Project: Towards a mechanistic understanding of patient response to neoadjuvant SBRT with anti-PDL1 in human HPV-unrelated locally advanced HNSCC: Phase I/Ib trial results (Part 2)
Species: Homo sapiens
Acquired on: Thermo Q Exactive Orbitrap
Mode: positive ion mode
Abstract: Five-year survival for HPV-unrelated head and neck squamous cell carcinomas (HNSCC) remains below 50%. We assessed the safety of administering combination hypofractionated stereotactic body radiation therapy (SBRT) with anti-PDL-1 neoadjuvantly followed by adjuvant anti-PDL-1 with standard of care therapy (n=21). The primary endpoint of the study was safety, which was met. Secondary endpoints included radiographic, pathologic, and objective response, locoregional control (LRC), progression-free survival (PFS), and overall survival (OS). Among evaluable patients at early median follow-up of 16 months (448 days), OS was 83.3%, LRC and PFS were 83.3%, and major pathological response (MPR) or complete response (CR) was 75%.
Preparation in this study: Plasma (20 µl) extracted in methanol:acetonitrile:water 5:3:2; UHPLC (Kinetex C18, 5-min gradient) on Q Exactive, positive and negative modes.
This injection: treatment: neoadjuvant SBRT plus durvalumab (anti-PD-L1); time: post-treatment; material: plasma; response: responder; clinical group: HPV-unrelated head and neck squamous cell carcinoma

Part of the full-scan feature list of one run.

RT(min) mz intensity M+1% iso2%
0.95 183.101 4.2e4 - -
0.95 143.950 3.9e4 - -
0.96 99.080 3.5e4 - -
0.96 102.066 2.9e4 - -
0.97 264.964 7.1e4 - -
0.97 160.097 6.2e4 - -
0.97 152.003 5.4e4 - -
0.97 307.006 5.2e4 - -
0.97 298.949 4.3e4 - -
0.97 98.096 4.1e4 - -
0.98 153.002 4.7e4 - -
0.98 97.991 3.3e4 - -
0.98 240.987 1.5e5 - -
0.98 201.024 5.2e4 - -
0.98 125.096 4.1e4 - -
0.98 289.956 3.6e4 - -
0.99 172.977 3.5e5 - -
0.99 109.515 1.3e5 - -
0.99 219.966 2.4e5 - -
0.99 224.039 1.8e5 - -
0.99 291.982 9.8e4 - -
0.99 232.953 3.7e4 - -
0.99 127.039 3.6e4 - -
0.99 114.972 3.5e4 - -
0.99 193.989 3.0e4 - -
1.00 332.977 2.0e5 - -
1.00 143.118 1.2e5 - -
1.00 162.149 7.9e4 - -
1.00 120.102 6.9e4 - -
1.00 127.075 6.0e4 - -
1.00 160.133 5.9e4 - -
1.00 214.988 5.7e4 - -
1.00 136.925 5.2e4 - -
1.00 92.071 4.6e4 - -
1.00 137.046 4.2e4 - -
1.00 158.977 3.7e4 - -
1.00 195.048 3.4e4 - -
1.00 321.998 3.1e4 - -
1.00 128.071 3.1e4 - -
1.01 99.014 7.4e4 - -
1.01 117.965 4.0e4 - -
1.01 196.045 2.9e5 - -
1.01 79.018 5.4e4 - -
1.01 220.051 4.1e4 - -
1.01 194.049 3.1e4 - -
1.02 214.003 8.9e4 - -
1.02 73.065 3.9e4 - -
1.02 143.107 2.7e4 - -
1.03 154.936 7.5e4 - -
1.03 139.963 3.7e4 - -
1.03 86.060 2.4e5 - -
1.03 194.117 8.9e4 - -
1.03 101.011 6.1e4 - -
1.03 146.081 4.8e4 - -
1.03 242.009 4.5e4 - -
1.03 238.952 4.4e4 - -
1.03 298.949 4.2e4 - -
1.03 163.971 3.1e4 - -
1.03 159.084 3.1e4 - -
1.04 129.055 3.1e4 - -
1.05 122.547 5.4e4 - -
1.05 223.096 3.1e4 - -
1.06 117.959 4.4e5 - -
1.06 100.513 2.9e5 - -
1.06 112.520 1.8e5 - -
1.06 168.123 4.0e4 - -
1.06 195.088 3.3e4 - -
1.06 72.044 3.2e4 - -
1.07 167.013 2.7e5 - -
1.07 153.066 2.7e5 - -
1.07 181.026 2.0e5 - -
1.07 154.967 1.9e5 - -
1.07 237.954 1.6e5 - -
1.07 236.957 1.1e5 - -
1.07 116.524 6.2e4 - -
1.07 162.058 5.2e4 - -
1.07 243.027 4.6e4 - -
1.07 154.050 4.2e4 - -
1.07 181.072 3.6e4 - -
1.07 123.080 2.7e4 - -
1.08 102.013 1.1e5 - -
1.08 198.052 6.0e4 - -
1.08 201.972 4.3e4 - -
1.08 337.014 4.2e4 - -
1.08 138.480 4.1e4 - -
1.08 371.020 3.9e4 - -
1.08 159.113 3.9e4 - -
1.08 234.956 3.4e4 - -
1.08 324.945 3.4e4 - -
1.08 252.943 3.1e4 - -
1.08 102.066 2.9e4 - -
1.09 131.930 8.6e4 - -
1.09 247.144 3.9e4 - -
1.09 170.949 3.3e4 - -
1.09 434.902 2.8e4 - -
1.09 134.928 1.5e5 - -
1.09 218.138 1.1e5 - -
1.09 194.096 5.8e4 - -
1.09 97.991 4.4e4 - -
1.09 140.082 3.0e4 - -
